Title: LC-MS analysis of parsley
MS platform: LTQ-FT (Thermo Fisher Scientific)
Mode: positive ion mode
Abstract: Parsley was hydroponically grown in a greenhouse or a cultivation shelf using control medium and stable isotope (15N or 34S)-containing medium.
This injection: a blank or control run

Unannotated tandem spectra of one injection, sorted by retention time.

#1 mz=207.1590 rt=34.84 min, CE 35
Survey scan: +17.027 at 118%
**M (4–15 %)** 189.0682
**S (15–50 %)** 88.9744, 145.0588
**VS (> 50 %)** 133.0685, 151.0468

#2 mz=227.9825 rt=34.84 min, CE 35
**M (4–15 %)** 209.2117
**VS (> 50 %)** 186.9419

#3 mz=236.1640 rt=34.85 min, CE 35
**M (4–15 %)** 150.9650
**VS (> 50 %)** 165.9823

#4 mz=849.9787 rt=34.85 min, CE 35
**S (15–50 %)** 751.7899, 813.8281, 831.8404
**VS (> 50 %)** 795.7293

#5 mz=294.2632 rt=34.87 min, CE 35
**W (≤ 4 %)** 276.0606
**VS (> 50 %)** 249.0475

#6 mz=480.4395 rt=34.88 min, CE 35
**S (15–50 %)** 221.8716, 342.1514, 379.1924, 392.1865, 396.1834, 420.6642, 438.4435, 454.9740, 463.4823
**VS (> 50 %)** 260.2889, 380.9375, 462.3149

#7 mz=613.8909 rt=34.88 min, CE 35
**S (15–50 %)** 251.9880, 396.9069, 406.0754, 570.7877, 573.8355, 578.2286, 595.3079
**VS (> 50 %)** 567.7560, 588.3080

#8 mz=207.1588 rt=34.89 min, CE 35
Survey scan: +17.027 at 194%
**W (≤ 4 %)** 100.9147, 162.9559
**M (4–15 %)** 189.0593
**S (15–50 %)** 88.9860, 145.0690
**VS (> 50 %)** 132.9815, 151.0500

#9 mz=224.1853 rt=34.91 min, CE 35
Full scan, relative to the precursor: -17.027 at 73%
**M (4–15 %)** 177.9997, 200.8782, 208.1315
**VS (> 50 %)** 182.8429, 207.0080

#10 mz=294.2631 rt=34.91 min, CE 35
**VS (> 50 %)** 249.1292

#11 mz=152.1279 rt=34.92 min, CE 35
**W (≤ 4 %)** 91.0313
**M (4–15 %)** 89.1138, 96.0777, 106.0157, 106.8591, 110.1181, 110.9076, 124.0070
**S (15–50 %)** 108.0357
**VS (> 50 %)** 133.9611, 135.0099

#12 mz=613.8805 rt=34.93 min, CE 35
**S (15–50 %)** 281.0785, 541.9218, 551.1131
**VS (> 50 %)** 441.0516, 465.9874, 506.8889, 597.6803, 610.4647

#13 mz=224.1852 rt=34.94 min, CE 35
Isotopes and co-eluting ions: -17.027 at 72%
**M (4–15 %)** 178.0487, 200.8802, 206.0101, 208.0264
**VS (> 50 %)** 182.8870, 207.0452

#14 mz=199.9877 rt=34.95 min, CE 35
**W (≤ 4 %)** 182.0764
**VS (> 50 %)** 158.9060

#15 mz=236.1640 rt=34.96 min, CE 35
**W (≤ 4 %)** 221.0858
**M (4–15 %)** 151.0175
**VS (> 50 %)** 166.0038

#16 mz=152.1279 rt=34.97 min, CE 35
**M (4–15 %)** 92.9007, 105.9464, 108.0226, 109.8685, 111.0211, 122.8460, 124.0368
**VS (> 50 %)** 133.9599, 135.0370

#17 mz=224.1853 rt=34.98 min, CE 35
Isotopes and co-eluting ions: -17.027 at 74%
**W (≤ 4 %)** 178.0186
**M (4–15 %)** 200.8278, 208.0607
**VS (> 50 %)** 182.9168, 207.1168

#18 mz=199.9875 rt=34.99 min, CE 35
**W (≤ 4 %)** 110.9018
**VS (> 50 %)** 158.8235

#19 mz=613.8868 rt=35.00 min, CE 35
**S (15–50 %)** 534.0634, 570.2574, 577.9510, 595.1376
**VS (> 50 %)** 356.8905, 591.4582, 595.7665, 596.8831

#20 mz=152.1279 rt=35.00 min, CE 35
**W (≤ 4 %)** 122.0867, 130.8288
**M (4–15 %)** 107.9576, 123.9947
**S (15–50 %)** 110.0500
**VS (> 50 %)** 134.0081, 134.9697

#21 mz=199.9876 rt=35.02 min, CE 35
**VS (> 50 %)** 158.8369

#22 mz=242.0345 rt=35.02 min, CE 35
**W (≤ 4 %)** 94.8609, 134.9455, 143.1055, 196.1196, 225.2481
**M (4–15 %)** 97.0648, 120.9077, 135.9813, 149.0935, 163.0517, 205.1633, 223.1620
**VS (> 50 %)** 200.9001, 224.1231

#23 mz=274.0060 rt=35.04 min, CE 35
**M (4–15 %)** 191.2380
**S (15–50 %)** 106.8869, 120.9140, 156.0757, 163.0898, 189.2450, 205.7581, 218.1567, 232.1137, 250.7396, 255.0659, 257.2561
**VS (> 50 %)** 232.9420, 256.2920

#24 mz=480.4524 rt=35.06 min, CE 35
**M (4–15 %)** 213.0351, 374.8797, 438.7212, 450.9196, 452.3532
**S (15–50 %)** 342.1706, 395.9873, 433.7892, 457.7877
**VS (> 50 %)** 435.1099, 462.0363, 470.9679

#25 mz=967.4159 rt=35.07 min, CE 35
**S (15–50 %)** 939.7570
**VS (> 50 %)** 895.6810, 921.5649, 922.6055, 953.7651

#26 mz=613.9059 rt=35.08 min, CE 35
**S (15–50 %)** 355.8593, 453.0253, 585.7648, 595.2684, 596.2512
**VS (> 50 %)** 301.9552, 593.4711

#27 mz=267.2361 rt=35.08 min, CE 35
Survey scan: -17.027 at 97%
**M (4–15 %)** 96.9465, 133.0450, 137.1750, 149.0201, 168.9337, 179.0984, 206.9605, 226.1484, 239.1643
**S (15–50 %)** 230.9763, 234.8112, 250.9604
**VS (> 50 %)** 249.1359, 250.2330

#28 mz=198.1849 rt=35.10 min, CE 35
**S (15–50 %)** 78.8727, 80.9742, 92.9754, 100.0240, 106.9701, 111.0512, 113.9429, 121.0319, 125.0422, 128.0887, 180.0692
**VS (> 50 %)** 82.9442, 94.9768, 96.9028

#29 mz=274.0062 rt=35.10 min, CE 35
**S (15–50 %)** 161.1313, 189.1163, 191.0639, 198.1205, 203.0830, 204.1909, 215.0833, 229.1645, 230.1639, 245.7820
**VS (> 50 %)** 149.1349, 227.9732, 232.7834, 256.9173

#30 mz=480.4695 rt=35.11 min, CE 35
**S (15–50 %)** 261.1537, 312.1316, 394.8607, 433.8468, 434.8929, 438.4235, 463.2750
**VS (> 50 %)** 385.8803, 439.1123, 462.1181

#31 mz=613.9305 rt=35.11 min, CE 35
**S (15–50 %)** 372.1206, 569.9576, 571.5749
**VS (> 50 %)** 339.2280, 516.2308, 566.4506, 573.2365, 594.6684

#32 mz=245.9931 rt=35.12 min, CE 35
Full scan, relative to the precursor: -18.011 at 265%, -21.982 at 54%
**W (≤ 4 %)** 110.1101, 159.1268, 174.0810
**M (4–15 %)** 88.0933, 184.1993, 187.0647, 201.2229, 203.0180, 222.9787, 227.0836
**S (15–50 %)** 228.1457, 229.0142
**VS (> 50 %)** 204.9073

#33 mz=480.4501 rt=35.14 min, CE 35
**M (4–15 %)** 363.0367
**S (15–50 %)** 152.1970, 301.3621, 313.0728, 382.2376, 399.0166, 399.8666, 421.9241, 434.2001, 438.7399, 459.8048, 462.2277, 463.0408
**VS (> 50 %)** 452.3277

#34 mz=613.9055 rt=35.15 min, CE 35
**S (15–50 %)** 281.9517, 548.3602, 569.4953, 578.9959, 595.2157, 595.9181
**VS (> 50 %)** 403.4898, 448.3480, 567.8329, 591.4824

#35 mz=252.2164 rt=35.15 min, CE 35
**W (≤ 4 %)** 235.1310
**M (4–15 %)** 236.0448
**S (15–50 %)** 210.9228, 234.0971
**VS (> 50 %)** 207.1779

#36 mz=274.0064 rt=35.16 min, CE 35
**S (15–50 %)** 161.1175, 163.0857, 177.0859, 203.0846, 211.0797, 215.0444, 216.9434, 232.8994, 244.0630, 245.2408, 246.1178, 253.9583, 257.3092
**VS (> 50 %)** 256.2596

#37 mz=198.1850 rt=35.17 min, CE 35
**S (15–50 %)** 68.9596, 71.9986, 92.9737, 100.0266, 111.0566, 114.0282, 127.9981, 180.0852
**VS (> 50 %)** 80.9788, 82.9077, 94.9986, 97.0411, 107.0653, 121.0696

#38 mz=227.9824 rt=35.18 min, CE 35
**W (≤ 4 %)** 209.1495
**M (4–15 %)** 210.1220
**VS (> 50 %)** 186.8240

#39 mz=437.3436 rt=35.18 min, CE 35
**W (≤ 4 %)** 269.0324, 379.0008
**M (4–15 %)** 149.0498, 259.8966, 395.8682, 419.2185
**S (15–50 %)** 391.2608
**VS (> 50 %)** 392.0874

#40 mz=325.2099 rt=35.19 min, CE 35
**W (≤ 4 %)** 213.1527, 280.0111
**M (4–15 %)** 278.8873
**S (15–50 %)** 268.1778
**VS (> 50 %)** 269.1885

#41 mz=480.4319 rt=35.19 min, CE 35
**S (15–50 %)** 209.2625, 236.0802, 238.1425, 249.8589, 253.8354, 420.1032, 438.7368, 445.2353, 463.1188
**VS (> 50 %)** 392.9709, 415.9001, 444.0486, 459.7845, 462.2253

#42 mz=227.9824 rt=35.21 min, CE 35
**VS (> 50 %)** 186.9445

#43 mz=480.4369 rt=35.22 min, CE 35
**S (15–50 %)** 237.1061, 366.7501, 399.4800, 406.8507, 409.0984, 418.3627, 433.9693, 443.9352, 445.1101, 463.3227, 466.0555
**VS (> 50 %)** 417.2384, 458.2063, 462.2646

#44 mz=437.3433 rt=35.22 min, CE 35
**W (≤ 4 %)** 149.0443, 167.9748, 380.9721, 394.2050, 395.9012
**M (4–15 %)** 260.8673, 393.1042, 419.1001
**S (15–50 %)** 391.2967
**VS (> 50 %)** 392.0786

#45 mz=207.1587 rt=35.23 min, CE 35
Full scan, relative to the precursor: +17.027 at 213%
**W (≤ 4 %)** 101.0619, 107.0238
**S (15–50 %)** 88.9981, 145.0693, 189.0582
**VS (> 50 %)** 133.0843, 151.0261

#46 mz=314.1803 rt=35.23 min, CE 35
**W (≤ 4 %)** 269.0686, 272.9406
**M (4–15 %)** 295.8403
**VS (> 50 %)** 297.0880

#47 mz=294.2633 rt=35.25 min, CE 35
**M (4–15 %)** 276.0703
**VS (> 50 %)** 249.0659

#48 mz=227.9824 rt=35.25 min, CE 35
**M (4–15 %)** 209.0399, 210.0233
**VS (> 50 %)** 186.9480

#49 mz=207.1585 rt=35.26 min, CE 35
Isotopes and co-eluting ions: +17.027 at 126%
**M (4–15 %)** 189.1422
**S (15–50 %)** 88.9014, 133.0408, 145.0332
**VS (> 50 %)** 151.0343

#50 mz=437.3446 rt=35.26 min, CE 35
**W (≤ 4 %)** 334.3370, 395.9359
**M (4–15 %)** 148.8477
**S (15–50 %)** 391.0813
**VS (> 50 %)** 392.0958

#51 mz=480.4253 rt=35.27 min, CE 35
**S (15–50 %)** 164.9562, 287.1408, 302.7397, 401.0227, 405.1217, 421.0961, 424.3886, 438.8029
**VS (> 50 %)** 381.1062, 433.8373, 434.8349, 450.1175, 459.7823, 461.7798

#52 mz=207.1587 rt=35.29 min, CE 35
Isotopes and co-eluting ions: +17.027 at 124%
**M (4–15 %)** 189.1992
**S (15–50 %)** 88.9707, 145.0410
**VS (> 50 %)** 133.0458, 151.0570

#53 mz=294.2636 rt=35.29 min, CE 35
**W (≤ 4 %)** 252.7907
**VS (> 50 %)** 249.0527

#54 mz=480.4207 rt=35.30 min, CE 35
**M (4–15 %)** 376.7322, 407.2246, 417.1286, 453.3660
**VS (> 50 %)** 461.9670

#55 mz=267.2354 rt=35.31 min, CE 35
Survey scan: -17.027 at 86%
**M (4–15 %)** 94.9789, 109.1068, 123.0027, 169.0742, 210.7764, 220.9558, 252.1378
**S (15–50 %)** 149.0729, 225.9436, 231.0917, 234.8294, 250.2906, 251.0700
**VS (> 50 %)** 249.1553

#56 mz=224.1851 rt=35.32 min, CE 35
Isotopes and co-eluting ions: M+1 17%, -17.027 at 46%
**W (≤ 4 %)** 200.8720
**M (4–15 %)** 178.1778, 208.0587
**VS (> 50 %)** 182.9673, 207.0178

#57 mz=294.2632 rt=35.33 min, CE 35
**M (4–15 %)** 253.0048, 276.0617
**VS (> 50 %)** 249.1399

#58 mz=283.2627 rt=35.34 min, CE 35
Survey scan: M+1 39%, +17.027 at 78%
**M (4–15 %)** 95.0173, 109.0703, 136.9839, 151.0936, 163.1650, 165.0882, 177.0266, 191.1361, 241.9039, 267.0397
**S (15–50 %)** 135.1277, 149.1019, 247.2041
**VS (> 50 %)** 265.2415

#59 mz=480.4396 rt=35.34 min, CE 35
**M (4–15 %)** 270.9692
**S (15–50 %)** 354.4102, 382.2643, 384.7740, 420.4904, 462.2617
**VS (> 50 %)** 457.3839, 463.0074

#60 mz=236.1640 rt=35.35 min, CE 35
**M (4–15 %)** 151.0326, 221.2213
**VS (> 50 %)** 166.0050

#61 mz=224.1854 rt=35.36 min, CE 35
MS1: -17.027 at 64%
**M (4–15 %)** 178.0199, 200.7695, 208.1070
**VS (> 50 %)** 182.9607, 207.0613

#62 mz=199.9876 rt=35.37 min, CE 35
**W (≤ 4 %)** 110.9841
**VS (> 50 %)** 158.8684

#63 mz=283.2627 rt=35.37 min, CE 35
**M (4–15 %)** 109.0924, 120.9988, 122.9697, 133.0463, 149.0858, 151.1473, 154.9964, 163.1682, 165.1116, 177.0355
**S (15–50 %)** 95.0071, 135.0598, 247.2965
**VS (> 50 %)** 265.1740

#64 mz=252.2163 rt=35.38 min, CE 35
**M (4–15 %)** 117.9111, 151.0379, 224.1562, 234.9775
**S (15–50 %)** 210.9142, 234.0602
**VS (> 50 %)** 207.0735

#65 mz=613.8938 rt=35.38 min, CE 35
**S (15–50 %)** 358.1624, 596.9728, 597.6044
**VS (> 50 %)** 542.2869, 572.3787, 595.4235

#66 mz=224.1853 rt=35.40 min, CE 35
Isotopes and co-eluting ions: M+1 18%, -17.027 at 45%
**M (4–15 %)** 200.7820, 208.0236
**VS (> 50 %)** 182.9064, 207.0269

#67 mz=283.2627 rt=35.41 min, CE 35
**M (4–15 %)** 110.9364, 121.0609, 133.0306, 137.1410, 149.0185, 163.1306, 165.1566, 176.9855, 241.1426, 267.0207
**S (15–50 %)** 95.0713, 109.0777, 135.0555
**VS (> 50 %)** 265.1771

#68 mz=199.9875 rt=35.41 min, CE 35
**W (≤ 4 %)** 110.9421, 181.0526
**M (4–15 %)** 182.1312
**VS (> 50 %)** 158.8518

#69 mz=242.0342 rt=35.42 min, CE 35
**M (4–15 %)** 108.8851, 136.1098, 137.0792, 142.0629, 149.1932, 185.1842, 189.0265, 198.8989, 218.7889
**S (15–50 %)** 134.9351, 205.2060, 223.2713, 224.1767
**VS (> 50 %)** 200.8352

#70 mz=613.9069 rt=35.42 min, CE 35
**S (15–50 %)** 357.7092, 514.0165, 533.7516, 554.4810, 567.6559, 596.3182
**VS (> 50 %)** 426.9623, 467.0715, 539.8000, 578.0760, 583.8402

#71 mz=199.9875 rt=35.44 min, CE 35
**M (4–15 %)** 182.0560
**VS (> 50 %)** 158.8183

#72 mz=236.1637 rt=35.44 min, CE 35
**M (4–15 %)** 151.0731, 221.0961
**VS (> 50 %)** 165.9863

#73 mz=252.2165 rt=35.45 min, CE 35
**W (≤ 4 %)** 234.9935
**M (4–15 %)** 234.0824
**S (15–50 %)** 211.0274
**VS (> 50 %)** 207.1312

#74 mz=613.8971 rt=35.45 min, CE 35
**S (15–50 %)** 577.8615, 580.0701
**VS (> 50 %)** 513.6938, 568.4763, 572.2573, 579.0227, 595.8448

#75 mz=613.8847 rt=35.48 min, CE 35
**S (15–50 %)** 282.2397, 343.9944, 357.1308, 578.1339, 595.9929
**VS (> 50 %)** 358.0283, 549.8478, 559.5140

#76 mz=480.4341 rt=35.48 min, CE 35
**M (4–15 %)** 194.9515, 410.9135
**S (15–50 %)** 399.2423, 417.9463, 420.3827, 433.8867, 439.0024, 443.8966, 463.2036
**VS (> 50 %)** 462.4102

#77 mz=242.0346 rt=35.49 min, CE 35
**M (4–15 %)** 113.0569, 129.0416, 135.0570, 154.0839, 183.0446, 184.0512, 185.0471, 196.8830, 225.1163
**S (15–50 %)** 205.2380, 218.8043, 223.1821
**VS (> 50 %)** 200.9022, 224.1174

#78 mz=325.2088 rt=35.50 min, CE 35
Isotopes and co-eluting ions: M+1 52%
**W (≤ 4 %)** 212.1315, 279.0397, 280.0834
**S (15–50 %)** 268.1661
**VS (> 50 %)** 269.1665

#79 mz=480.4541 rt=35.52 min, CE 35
**S (15–50 %)** 351.0956, 399.0049, 422.2312, 434.8283, 439.0138, 462.0182
**VS (> 50 %)** 382.4496, 433.7868

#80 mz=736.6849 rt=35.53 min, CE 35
**S (15–50 %)** 538.8461, 551.2402, 648.7321, 692.0359, 717.2697
**VS (> 50 %)** 639.6474, 718.7834

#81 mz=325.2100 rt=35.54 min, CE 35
**W (≤ 4 %)** 278.9814
**M (4–15 %)** 280.1513, 307.1481
**VS (> 50 %)** 268.1726, 269.1754

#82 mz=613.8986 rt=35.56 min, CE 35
**S (15–50 %)** 432.9196, 478.1996
**VS (> 50 %)** 596.1162

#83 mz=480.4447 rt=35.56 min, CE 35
**S (15–50 %)** 259.2686, 368.1791, 383.1989, 418.0775, 442.0795, 461.9502, 465.8016
**VS (> 50 %)** 235.2249, 259.8760, 276.8967, 342.2319, 433.9390, 439.2727, 462.8662

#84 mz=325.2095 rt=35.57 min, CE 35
**W (≤ 4 %)** 212.0737, 307.2137
**S (15–50 %)** 268.1141
**VS (> 50 %)** 269.2332

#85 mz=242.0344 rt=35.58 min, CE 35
**M (4–15 %)** 123.1501, 135.0351, 158.0361, 182.1149, 185.2224, 197.1215, 205.1114, 206.2412, 214.2057, 219.0023, 225.1182
**S (15–50 %)** 223.1637, 224.1963
**VS (> 50 %)** 200.8055

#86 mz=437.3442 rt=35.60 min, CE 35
**W (≤ 4 %)** 261.2607, 406.1017
**M (4–15 %)** 378.0357, 396.0884, 414.8430, 420.1193
**S (15–50 %)** 419.1883
**VS (> 50 %)** 391.4333, 392.2144

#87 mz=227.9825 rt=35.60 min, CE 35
**M (4–15 %)** 209.2089, 210.2011
**VS (> 50 %)** 186.9768

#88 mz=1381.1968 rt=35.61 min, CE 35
**VS (> 50 %)** 1248.9910

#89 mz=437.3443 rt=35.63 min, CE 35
**M (4–15 %)** 418.9511
**S (15–50 %)** 391.3194
**VS (> 50 %)** 392.1351

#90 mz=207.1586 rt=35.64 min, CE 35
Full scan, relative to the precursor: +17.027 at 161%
**M (4–15 %)** 189.1171
**S (15–50 %)** 88.9346, 145.0233
**VS (> 50 %)** 133.0335, 150.9949

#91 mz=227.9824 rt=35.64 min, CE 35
**M (4–15 %)** 209.1463, 210.1612
**VS (> 50 %)** 186.9849
